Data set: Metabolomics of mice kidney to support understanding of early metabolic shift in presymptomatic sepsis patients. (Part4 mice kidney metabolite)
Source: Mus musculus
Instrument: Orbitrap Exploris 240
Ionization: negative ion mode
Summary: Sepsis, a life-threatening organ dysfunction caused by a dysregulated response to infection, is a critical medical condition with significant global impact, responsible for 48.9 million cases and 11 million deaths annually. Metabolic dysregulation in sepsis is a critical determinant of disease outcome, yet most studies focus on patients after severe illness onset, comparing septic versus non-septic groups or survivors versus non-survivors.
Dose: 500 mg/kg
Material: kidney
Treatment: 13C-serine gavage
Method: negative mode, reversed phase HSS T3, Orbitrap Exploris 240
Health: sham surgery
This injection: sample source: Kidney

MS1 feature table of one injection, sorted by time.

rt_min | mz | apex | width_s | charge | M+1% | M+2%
1.23 | 152.996 | 1.2e5 | 3 | - | - | -
1.23 | 403.149 | 8.6e4 | 3 | - | - | -
1.23 | 201.981 | 8.3e4 | 3 | - | - | -
1.23 | 397.116 | 7.3e4 | 4 | - | - | -
1.23 | 168.028 | 7.1e4 | 3 | - | - | -
1.23 | 323.979 | 5.2e4 | 3 | - | - | -
1.24 | 71.014 | 3.7e5 | 9 | - | - | -
1.24 | 306.969 | 2.5e5 | 3 | - | - | -
1.24 | 300.039 | 2.3e5 | 3 | - | - | -
1.24 | 161.046 | 2.3e5 | 7 | 1 | 13 | -
1.24 | 346.010 | 1.7e5 | 3 | - | - | -
1.24 | 253.050 | 1.6e5 | 3 | - | - | -
1.24 | 207.068 | 1.4e5 | 2 | - | - | -
1.24 | 322.083 | 1.4e5 | 3 | - | - | -
1.24 | 259.105 | 1.2e5 | 4 | - | - | -
1.24 | 319.984 | 9.7e4 | 3 | - | - | -
1.24 | 379.122 | 7.9e4 | 3 | - | - | -
1.24 | 176.942 | 5.6e4 | 7 | - | - | -
1.24 | 335.158 | 5.3e4 | 3 | - | - | -
1.24 | 326.110 | 5.0e4 | 3 | - | - | -
1.25 | 116.929 | 2.5e5 | 13 | - | - | -
1.25 | 228.799 | 2.2e5 | 3 | - | - | -
1.25 | 260.137 | 1.3e5 | 3 | - | - | -
1.25 | 427.127 | 1.3e5 | 3 | - | - | -
1.25 | 229.047 | 1.0e5 | 4 | - | - | -
1.25 | 288.120 | 7.9e4 | 3 | - | - | -
1.26 | 295.065 | 3.4e5 | 4 | - | - | -
1.26 | 399.132 | 2.3e5 | 2 | - | - | -
1.26 | 275.054 | 1.9e5 | 2 | - | - | -
1.26 | 237.883 | 1.9e5 | 3 | - | - | -
1.26 | 239.077 | 1.4e5 | 5 | - | - | -
1.26 | 340.130 | 1.0e5 | 2 | - | - | -
1.26 | 239.881 | 1.0e5 | 3 | - | - | -
1.26 | 396.199 | 9.7e4 | 2 | - | - | -
1.26 | 328.125 | 6.0e4 | 4 | - | - | -
1.26 | 283.105 | 5.8e4 | 3 | - | - | -
1.26 | 248.089 | 5.6e4 | 2 | - | - | -
1.27 | 298.115 | 3.9e5 | 3 | - | - | -
1.27 | 339.110 | 3.6e5 | 3 | - | - | -
1.27 | 300.130 | 2.6e5 | 4 | - | - | -
1.27 | 227.077 | 2.1e5 | 3 | - | - | -
1.27 | 184.082 | 1.5e5 | 5 | - | - | -
1.27 | 311.116 | 1.3e5 | 2 | - | - | -
1.27 | 163.061 | 7.1e4 | 4 | - | - | -
1.28 | 308.099 | 1.8e5 | 3 | - | - | -
1.28 | 260.089 | 1.6e5 | 7 | - | - | -
1.28 | 321.131 | 1.2e5 | 3 | - | - | -
1.28 | 279.005 | 7.5e4 | 3 | - | - | -
1.28 | 339.026 | 6.6e4 | 3 | - | - | -
1.28 | 162.077 | 5.7e4 | 3 | - | - | -
1.29 | 116.035 | 7.6e4 | 3 | - | - | -
1.30 | 124.007 | 3.4e5 | 2 | - | - | -
1.30 | 239.115 | 3.0e5 | 3 | - | - | -
1.30 | 209.067 | 2.5e5 | 4 | - | - | -
1.30 | 142.999 | 2.4e5 | 3 | - | - | -
1.30 | 217.030 | 2.3e5 | 3 | - | - | -
1.30 | 87.009 | 2.0e5 | 3 | - | - | -
1.30 | 164.039 | 1.7e5 | 3 | - | - | -
1.30 | 161.057 | 1.4e5 | 2 | - | - | -
1.30 | 99.009 | 1.0e5 | 3 | - | - | -
1.30 | 309.101 | 7.5e4 | 5 | - | - | -
1.31 | 244.141 | 3.9e5 | 3 | - | - | -
1.31 | 126.905 | 3.7e5 | 3 | - | - | -
1.31 | 275.002 | 3.4e5 | 3 | - | - | -
1.31 | 206.973 | 3.3e5 | 3 | - | - | -
1.31 | 275.907 | 2.7e5 | 2 | - | - | -
1.31 | 116.929 | 2.3e5 | 9 | - | - | -
1.31 | 74.025 | 2.2e5 | 4 | - | - | -
1.31 | 220.083 | 1.6e5 | 4 | - | - | -
1.31 | 237.934 | 1.4e5 | 3 | - | - | -
1.31 | 116.047 | 1.2e5 | 3 | - | - | -
1.31 | 159.869 | 1.1e5 | 6 | - | - | -
1.31 | 115.004 | 8.8e4 | 3 | - | - | -
1.31 | 129.019 | 6.6e4 | 4 | - | - | -
1.31 | 117.019 | 5.0e4 | 3 | - | - | -
1.32 | 425.107 | 3.5e5 | 2 | - | - | -
1.32 | 335.076 | 3.4e5 | 5 | - | - | -
1.32 | 102.934 | 9.1e4 | 36 | - | - | -
1.32 | 288.120 | 8.5e4 | 3 | - | - | -
1.32 | 203.087 | 8.0e4 | 3 | - | - | -
1.32 | 413.033 | 5.2e4 | 6 | - | - | -
1.34 | 226.801 | 2.9e5 | 3 | - | - | -
1.34 | 609.992 | 2.8e5 | 3 | - | - | -
1.34 | 136.863 | 2.7e5 | 8 | - | - | -
1.34 | 233.929 | 2.6e5 | 5 | - | - | -
1.34 | 175.072 | 2.5e5 | 4 | - | - | -
1.34 | 282.921 | 2.1e5 | 3 | - | - | -
1.34 | 474.151 | 2.1e5 | 3 | - | - | -
1.34 | 186.934 | 2.1e5 | 5 | - | - | -
1.34 | 325.950 | 1.7e5 | 3 | - | - | -
1.34 | 282.999 | 1.6e5 | 3 | - | - | -
1.34 | 201.071 | 1.6e5 | 4 | - | - | -
1.34 | 382.104 | 1.5e5 | 3 | - | - | -
1.34 | 142.944 | 1.3e5 | 4 | - | - | -
1.34 | 154.947 | 8.6e4 | 22 | - | - | -
1.34 | 253.010 | 7.8e4 | 5 | - | - | -
1.34 | 203.074 | 7.7e4 | 3 | - | - | -
1.34 | 158.931 | 6.8e4 | 5 | - | - | -
1.34 | 85.947 | 5.4e4 | 5 | - | - | -
1.35 | 185.947 | 4.0e5 | 4 | - | - | -
